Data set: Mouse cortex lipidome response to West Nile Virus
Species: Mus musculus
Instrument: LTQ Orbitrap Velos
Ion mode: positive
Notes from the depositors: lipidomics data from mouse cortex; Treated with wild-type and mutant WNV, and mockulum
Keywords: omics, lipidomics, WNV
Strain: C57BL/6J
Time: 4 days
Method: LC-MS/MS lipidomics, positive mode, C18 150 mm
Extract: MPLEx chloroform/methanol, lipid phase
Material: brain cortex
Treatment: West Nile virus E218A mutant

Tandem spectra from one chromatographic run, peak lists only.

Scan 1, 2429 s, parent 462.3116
	125.015,323
	178.966,572
	206.953,1282
	220.000,3291
	221.116,308
	236.224,876
	254.198,3303
	256.208,10000
	257.271,324
	444.297,5122
	445.303,1458

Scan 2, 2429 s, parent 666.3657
	215.142,299
	223.051,503
	227.199,451
	228.202,278
	271.205,892
	279.114,930
	335.176,921
	433.152,609
	453.121,938
	509.184,3972
	565.246,1047
	621.309,10000

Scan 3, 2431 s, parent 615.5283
	181.118,2718
	224.028,1705
	269.201,2613
	345.364,3562
	347.271,2383
	357.113,5571
	358.187,2044
	391.144,1913
	399.215,1965
	424.672,2583
	439.321,1928
	445.522,4119
	457.455,1885
	483.249,1965
	492.544,2869
	523.574,5111
	527.382,2032
	530.193,6079
	549.115,5016
	552.525,5964
	556.417,2018
	559.416,6143
	569.425,5464
	571.505,2532
	584.476,3163
	597.615,10000
	598.567,7075
	613.553,3673

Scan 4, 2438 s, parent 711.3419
	228.239,1530
	264.307,3514
	300.189,1673
	336.327,1546
	375.708,1913
	409.336,1811
	446.017,1491
	530.550,3310
	531.586,1831
	554.990,2199
	567.360,2629
	590.605,2712
	591.635,4036
	609.339,2554
	612.564,5986
	613.709,5710
	626.110,2355
	626.997,1594
	647.583,2373
	650.401,5551
	651.627,2136
	652.932,1899
	666.273,6750
	667.882,1573
	692.581,3665
	693.713,10000
	694.713,2870
	701.913,1718

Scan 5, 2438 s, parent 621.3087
	117.010,186
	147.117,451
	159.080,296
	193.041,188
	213.164,212
	215.143,662
	223.051,754
	225.067,512
	229.098,285
	239.046,190
	239.082,400
	243.174,258
	244.997,281
	271.205,1545
	279.114,1049
	281.129,181
	295.110,186
	321.027,203
	335.176,901
	337.193,190
	377.090,433
	397.059,160
	415.177,743
	433.152,3118
	453.121,895
	509.184,1752
	565.242,353
	621.302,10000

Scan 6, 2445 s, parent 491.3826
	179.066,335
	248.910,334
	259.049,326
	291.196,323
	295.134,477
	329.222,381
	357.377,377
	379.391,447
	387.311,422
	389.073,559
	400.316,378
	401.238,431
	402.830,701
	406.118,498
	407.227,1534
	417.202,393
	418.319,1057
	427.774,522
	431.226,496
	433.084,878
	446.395,3850
	447.738,717
	449.368,466
	455.462,368
	463.478,443
	464.206,476
	473.386,10000
	474.428,519

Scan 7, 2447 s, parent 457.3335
	170.097,741
	174.075,303
	205.986,2556
	252.224,363
	254.269,376
	318.360,393
	325.289,701
	374.252,5273
	375.207,299
	440.315,10000
	441.369,959

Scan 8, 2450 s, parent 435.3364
	85.106,303
	127.012,1145
	128.119,806
	141.064,1152
	142.139,626
	154.034,676
	171.151,669
	210.920,961
	213.005,374
	275.162,340
	276.165,920
	277.092,1142
	289.130,370
	290.155,1088
	291.077,1227
	294.255,515
	295.214,592
	308.181,313
	309.183,703
	320.937,3889
	322.836,10000
	323.945,1058
	324.884,3435
	375.218,385
	377.312,330
	390.277,539
	417.422,2047
	418.327,1268

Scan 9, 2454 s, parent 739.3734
	184.068,1194
	184.965,748
	301.137,1437
	375.200,10000
	376.181,2317
	414.358,676
	477.090,655
	597.497,2007
	598.548,3762
	605.071,779
	614.514,1622
	616.451,793
	637.367,654
	641.435,2303
	654.097,2185
	665.411,807
	675.783,1543
	677.721,703
	680.558,2045
	681.455,642
	693.318,1102
	694.439,1761
	702.036,886
	708.483,1096
	720.607,3311
	721.432,4773
	722.494,850
	724.394,787

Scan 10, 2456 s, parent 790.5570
	184.160,436
	309.059,728
	340.240,398
	381.302,423
	433.430,3113
	435.394,4512
	450.459,907
	455.874,721
	463.174,1087
	475.841,548
	554.330,454
	605.599,7240
	649.630,6453
	667.490,1902
	684.252,551
	703.397,1047
	706.453,623
	714.645,3317
	729.484,1432
	730.614,889
	746.482,516
	747.578,2875
	754.718,1385
	758.150,566
	759.714,1007
	763.459,634
	772.561,10000
	773.612,1322

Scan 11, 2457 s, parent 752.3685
	184.072,5140
	362.294,1613
	363.431,1958
	365.120,1248
	439.516,1416
	448.534,1209
	449.204,2015
	473.369,1791
	497.661,1549
	609.607,5143
	610.664,8899
	611.602,4596
	618.628,2837
	631.621,1268
	653.545,7067
	654.705,10000
	667.250,8333
	692.774,1208
	693.650,2029
	694.642,1481
	706.748,2013
	708.838,2678
	710.172,1791
	715.768,1420
	733.361,9917
	734.225,2163
	735.558,1768
	743.049,1296

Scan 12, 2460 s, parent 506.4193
	123.049,637
	150.088,560
	155.077,2151
	184.109,795
	200.242,577
	252.210,594
	300.366,1028
	319.137,580
	325.313,554
	368.026,633
	378.324,1136
	409.476,756
	419.372,697
	420.979,629
	421.951,930
	426.236,715
	432.275,1481
	443.385,2229
	446.035,1783
	448.329,1670
	460.350,695
	461.305,8481
	464.435,793
	470.455,1174
	487.516,651
	488.404,10000
	489.369,6660
	490.141,948

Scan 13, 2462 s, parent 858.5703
	91.054,374
	95.085,329
	110.021,523
	120.966,1855
	184.073,746
	185.867,248
	190.008,287
	196.042,240
	207.997,10000
	209.217,234
	346.376,265
	405.382,227
	407.852,239
	420.846,261
	430.866,259
	436.808,247
	509.202,720
	537.395,253
	540.358,234
	542.497,237
	651.535,1337
	673.514,3311
	698.484,233
	771.488,693

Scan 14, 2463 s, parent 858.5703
	207.996,950
	500.263,243
	651.625,1803
	671.544,429
	672.623,278
	673.528,10000
	691.660,288
	760.630,911
	771.500,3694
	772.298,276
	773.530,225
	784.125,223
	835.053,206
	840.556,495

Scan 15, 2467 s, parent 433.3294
	99.027,1294
	127.137,5200
	141.154,5381
	149.056,354
	210.920,271
	275.054,7695
	289.059,10000
	293.160,2112
	307.190,2018
	320.857,2323
	322.954,1537
	350.228,215
	416.393,1220

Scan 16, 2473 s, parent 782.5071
	184.073,1251
	219.174,10000
	260.164,4856
	303.169,2104
	346.175,3149

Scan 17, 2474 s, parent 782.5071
	219.108,439
	260.134,3301
	303.135,687
	346.122,2998
	564.312,10000
	641.595,321
	723.654,323
	764.512,258

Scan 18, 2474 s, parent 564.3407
	219.174,10000
	260.164,3225
	346.175,2791

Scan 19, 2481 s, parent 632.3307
	147.144,1310
	163.042,4109
	177.177,441
	179.148,887
	209.213,721
	297.913,726
	375.406,1335
	464.315,1026
	471.513,1118
	486.712,616
	492.422,1409
	493.504,989
	512.424,2066
	529.237,1020
	546.188,887
	547.146,1536
	550.406,1194
	558.400,1410
	561.271,1248
	562.303,467
	572.382,4342
	573.556,1326
	574.469,2433
	576.367,10000
	577.182,538
	587.653,2064
	614.231,5967
	627.141,738

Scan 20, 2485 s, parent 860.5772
	207.992,720
	503.419,337
	504.183,610
	510.305,999
	604.459,281
	605.423,261
	653.659,1236
	673.757,1279
	674.714,1827
	675.624,10000
	676.666,270
	693.767,433
	719.617,1161
	721.213,416
	755.910,320
	762.631,1034
	773.021,293
	773.712,3123
	775.372,692
	776.239,321
	777.473,693
	802.588,486
	808.524,266
	817.428,964
	838.826,286
	842.619,1361
	843.675,930
	845.259,330

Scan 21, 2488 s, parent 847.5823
	464.468,941
	506.308,1017
	507.362,1243
	524.241,1730
	565.403,2769
	566.554,1917
	578.348,1230
	633.375,2307
	637.332,931
	662.550,5000
	664.445,1650
	690.476,1133
	706.651,4194
	710.750,1160
	718.493,994
	724.622,5840
	728.413,1335
	749.455,1769
	770.585,1226
	787.475,2876
	788.535,7500
	803.475,1339
	804.533,10000
	811.819,1543
	815.494,861
	819.674,897
	829.487,5796
	830.360,1035

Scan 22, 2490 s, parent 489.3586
	206.090,435
	208.080,640
	350.406,2966
	351.406,919
	388.353,648
	389.354,230
	406.360,1976
	407.363,766
	471.488,5435
	472.402,10000
	473.369,3274

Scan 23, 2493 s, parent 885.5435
	341.331,1478
	625.549,10000
	626.309,300
	698.719,724
	699.677,396
	700.564,2303
	701.650,278
	765.461,269
	792.491,341
	797.550,302
	798.602,3237
	800.543,505
	826.352,474
	827.514,252
	849.515,225
	858.929,218
	867.386,557
	868.258,441

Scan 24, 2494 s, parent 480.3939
	95.114,232
	128.953,678
	149.023,316
	150.026,235
	174.149,1425
	174.867,213
	203.172,221
	323.076,207
	437.208,210
	480.401,10000

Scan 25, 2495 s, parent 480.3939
	417.214,249
	434.317,2455
	435.340,10000
	462.442,340
	463.406,261

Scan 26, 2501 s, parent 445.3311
	139.066,304
	170.043,675
	206.103,2194
	240.275,231
	242.261,231
	289.212,296
	305.231,263
	306.341,382
	307.163,730
	359.853,205
	362.222,3484
	363.304,390
	385.044,240
	409.375,202
	427.280,434
	428.328,10000
	429.290,1655

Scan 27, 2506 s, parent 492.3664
	142.024,282
	170.096,259
	181.059,834
	182.062,546
	184.112,373
	185.114,227
	193.058,338
	194.063,244
	208.069,2048
	209.073,842
	210.085,1420
	211.088,732
	222.084,504
	223.090,262
	350.341,1305
	351.344,4646
	360.345,200
	390.272,295
	391.276,1713
	408.283,1924
	409.287,10000
	437.363,380
	447.341,231
	474.349,6333
	475.333,8247
	492.360,9395

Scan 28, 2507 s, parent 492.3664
	208.057,342
	208.990,202
	210.040,390
	211.096,221
	295.333,221
	350.306,935
	351.319,2749
	352.297,255
	390.260,241
	391.230,603
	408.341,767
	409.272,1860
	446.758,356
	447.373,2534
	473.413,1603
	474.319,10000
	475.335,8516
	475.947,267
	492.362,5513

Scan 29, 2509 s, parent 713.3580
	321.186,1227
	361.255,1709
	401.329,1743
	409.094,1842
	430.318,1449
	529.534,1637
	541.455,3553
	550.695,1548
	551.399,1467
	554.434,1534
	572.332,1521
	589.509,3705
	592.579,1860
	614.632,2952
	615.641,5626
	628.018,1336
	629.189,2797
	630.970,1143
	631.778,2379
	650.446,9913
	651.373,2042
	655.421,3046
	665.552,1363
	670.403,1575
	677.640,1111
	695.097,10000
	696.609,2601
	704.280,2089

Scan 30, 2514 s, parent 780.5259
	184.074,1499
	197.251,443
	392.327,495
	494.241,398
	524.554,306
	540.382,234
	545.668,291
	562.533,595
	581.377,305
	586.205,732
	589.073,373
	639.596,10000
	641.371,550
	657.724,759
	682.670,249
	710.415,394
	718.090,770
	719.504,1390
	720.626,427
	721.480,865
	722.754,348
	724.471,798
	737.348,878
	744.225,524
	762.446,560
	763.129,875
	763.733,760
	771.841,1420

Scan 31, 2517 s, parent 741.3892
	437.173,721
	460.011,473
	465.352,579
	476.188,590
	498.105,657
	543.516,458
	599.608,1140
	600.487,961
	611.207,636
	626.993,504
	633.792,383
	637.548,482
	642.530,1241
	643.606,1336
	655.872,799
	656.901,729
	659.698,1541
	667.471,767
	677.587,1262
	678.450,5007
	681.426,10000
	682.461,2182
	683.188,433
	696.627,458
	709.371,457
	722.522,403
	723.773,1342
	724.767,478

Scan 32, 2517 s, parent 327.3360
	93.993,450
	98.984,10000
	132.985,522
	164.920,1132
	174.992,3778
	175.931,488
	233.036,1154
	266.838,407
	266.987,1127

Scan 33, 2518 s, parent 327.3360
	125.150,213
	127.095,488
	133.041,282
	155.118,338
	175.031,758
	177.216,227
	197.089,229
	250.958,10000
	253.160,237
	267.113,1331
	272.225,233
	281.244,1844
	285.062,526
	295.341,219
	309.276,1714
	310.049,516

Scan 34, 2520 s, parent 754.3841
	184.101,1262
	213.116,472
	315.192,482
	367.207,545
	372.344,469
	380.346,471
	419.919,608
	471.377,536
	498.375,864
	555.687,502
	559.620,488
	590.554,626
	595.592,666
	598.277,1097
	633.647,2868
	636.727,471
	655.653,10000
	656.687,3368
	669.043,1823
	691.608,487
	694.434,1233
	695.465,3120
	711.648,1208
	722.542,547
	724.351,2246
	735.562,4826
	736.495,3127
	737.193,1644

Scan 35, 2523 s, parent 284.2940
	142.052,251
	150.071,200
	151.155,246
	164.099,263
	185.214,262
	198.232,205
	199.216,231
	227.235,284
	247.303,243
	248.228,4946
	249.306,1379
	265.252,349
	266.245,10000
	267.239,2920
	284.298,7280

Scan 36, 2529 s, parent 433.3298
	85.057,2278
	127.107,4956
	141.080,6460
	148.991,1342
	208.998,562
	210.962,702
	212.948,328
	274.005,602
	275.094,10000
	289.214,9824
	293.207,2603
	307.165,2622
	318.928,880
	320.904,9746
	322.904,7930
	323.991,218
	350.307,260
	415.291,395
	416.358,723

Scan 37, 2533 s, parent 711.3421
	264.209,324
	311.072,254
	337.244,327
	432.062,253
	441.351,319
	442.470,258
	447.130,287
	455.298,236
	483.375,245
	503.202,258
	537.491,382
	557.396,272
	565.398,332
	591.495,1614
	612.719,582
	613.579,629
	626.131,298
	629.217,284
	647.739,597
	652.294,242
	666.039,307
	677.322,391
	679.572,344
	692.512,667
	694.216,10000
	694.862,560
	695.797,405
	702.162,558

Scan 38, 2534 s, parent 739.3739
	348.190,1215
	362.427,1554
	375.212,1264
	459.111,1630
	469.716,2850
	500.439,1280
	593.458,1279
	597.646,1881
	598.588,1981
	609.292,1483
	640.487,1855
	641.442,1476
	646.689,3357
	651.397,1482
	654.063,1321
	665.212,1367
	668.363,2278
	675.035,1529
	678.579,1164
	680.523,10000
	681.426,1742
	693.312,1975
	694.214,2523
	704.506,1236
	708.876,1578
	717.090,1904
	720.559,2975
	721.654,8154

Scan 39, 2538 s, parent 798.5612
	183.973,2800
	184.903,257
	496.408,712
	615.553,263
	739.656,238
	755.474,338
	780.612,10000

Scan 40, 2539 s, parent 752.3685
	96.083,613
	119.086,528
	184.073,10000
	293.908,590
	356.005,593
	386.319,597
	396.319,757
	563.381,648
	631.560,1128
	666.748,584

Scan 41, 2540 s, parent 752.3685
	184.046,3014
	329.117,890
	383.207,844
	392.377,1102
	412.344,1104
	424.930,878
	462.866,911
	473.106,1064
	485.418,1757
	496.406,1190
	497.523,854
	596.446,952
	610.560,3672
	611.683,1809
	612.621,947
	653.660,10000
	654.475,2035
	665.498,931
	667.239,2192
	689.932,1252
	691.609,1087
	692.746,1214
	693.870,1663
	709.425,1368
	717.458,1617
	730.903,1278
	733.857,2909
	734.655,2345

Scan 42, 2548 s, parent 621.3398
	147.117,53
	149.036,91
	161.096,185
	173.036,106
	215.143,76
	223.051,81
	225.067,1399
	227.200,59
	229.098,894
	239.083,1145
	271.205,149
	279.114,110
	281.130,325
	285.161,191
	295.145,162
	335.177,90
	337.192,724
	351.207,129
	377.093,57
	415.179,2418
	433.153,382
	453.121,79
	509.185,176
	565.287,135
	621.348,10000

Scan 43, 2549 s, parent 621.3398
	161.030,433
	172.964,312
	225.072,1836
	229.071,1052
	239.027,1594
	281.156,348
	285.043,208
	337.161,1448
	351.266,443
	415.163,10000
	415.807,251
	433.258,437
	509.216,335
	565.316,2453

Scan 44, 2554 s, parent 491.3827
	283.213,291
	319.193,246
	403.114,284
	409.016,356
	417.249,293
	445.366,953
	446.329,10000
	455.473,331
	473.440,3025
	474.445,1451
	482.931,240

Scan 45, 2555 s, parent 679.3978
	279.070,1754
	303.242,2121
	322.087,1117
	323.179,970
	340.042,4718
	341.226,2096
	352.302,1497
	387.393,1078
	395.181,1197
	463.502,1110
	523.006,1603
	539.124,1714
	566.090,2013
	572.856,1478
	580.452,1107
	583.966,1440
	591.176,1252
	593.815,2697
	605.334,1179
	608.571,1154
	609.447,787
	617.441,1073
	619.242,4120
	621.318,10000
	623.048,2227
	660.779,3092
	661.719,7731
	662.447,2382

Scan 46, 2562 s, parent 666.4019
	223.051,488
	227.200,1030
	271.204,673
	279.114,836
	281.281,341
	335.176,1064
	433.153,593
	453.121,834
	509.184,4351
	565.246,1155
	621.309,10000

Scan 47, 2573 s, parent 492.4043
	419.234,204
	437.342,295
	447.401,1229
	448.331,10000
	457.464,363
	475.368,974
	476.315,206

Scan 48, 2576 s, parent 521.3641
	170.118,255
	205.984,1772
	222.976,328
	232.900,347
	246.065,417
	261.089,388
	314.254,227
	316.329,314
	382.277,865
	438.264,2662
	453.324,204
	503.478,791
	504.335,10000
	505.054,288

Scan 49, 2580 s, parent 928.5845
	268.979,240
	286.990,10000
	287.993,1416
	305.000,406
	623.501,1273
	766.444,211

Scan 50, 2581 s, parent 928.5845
	286.893,8979
	287.887,1169
	623.530,10000
	663.581,565
	664.530,822
	671.298,245
	672.339,309
	883.482,442
	910.619,301

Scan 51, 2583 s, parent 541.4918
	201.123,2102
	208.096,1085
	258.045,833
	319.255,834
	327.305,1097
	341.247,848
	355.354,1777
	367.271,1014
	368.330,863
	373.826,1390
	381.345,1292
	393.462,1130
	407.290,878
	420.345,994
	425.405,991
	435.169,1058
	438.416,1069
	441.432,1139
	453.377,1099
	467.519,1111
	478.351,1340
	481.462,2007
	483.353,1273
	485.127,1070
	496.446,3396
	498.864,854
	523.434,10000
	524.396,7437
